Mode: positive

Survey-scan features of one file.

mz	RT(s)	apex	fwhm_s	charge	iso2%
567.388	1026	2.0e1	5	-	-
694.449	1026	7.6e1	5	-	-
747.475	1026	6.3e1	5	-	-
688.610	1026	5.5e1	12	-	-
548.468	1026	5.3e1	10	-	-
589.497	1026	4.8e1	5	-	-
560.480	1026	4.5e1	2	-	-
587.479	1026	3.7e1	5	-	-
599.483	1026	3.3e1	5	-	-
508.442	1026	2.8e1	5	-	-
859.534	1026	2.5e1	6	-	-
518.431	1026	2.5e1	5	-	-
650.603	1027	8.3e1	8	-	-
694.437	1027	7.0e1	4	-	-
742.442	1027	7.0e1	6	-	-
692.637	1027	6.5e1	4	-	-
548.480	1027	5.0e1	7	-	-
700.611	1027	4.3e1	6	-	-
654.560	1027	3.9e1	4	-	-
508.452	1027	3.5e1	6	-	-
1104.642	1027	1.8e1	5	-	-
414.251	1027	1.8e1	6	-	-
646.569	1027	8.0e1	11	-	-
498.467	1027	3.4e1	9	-	-
304.963	1027	2.5e1	7	-	-
615.499	1028	5.1e1	4	-	-
686.146	1028	3.6e1	3	-	-
558.454	1028	2.8e1	9	-	-
743.422	1028	2.7e1	4	-	-
713.604	1028	2.0e1	5	-	-
259.139	1028	1.5e1	2	-	-
674.598	1028	7.5e1	5	-	-
703.617	1028	3.5e1	4	-	-
689.629	1028	3.3e1	4	-	-
689.124	1028	2.3e1	5	-	-
493.419	1028	1.7e1	5	-	-
197.970	1028	1.4e1	6	-	-
597.551	1029	6.4e1	5	-	-
553.504	1029	5.5e1	20	-	-
129.991	1029	3.7e1	11	-	-
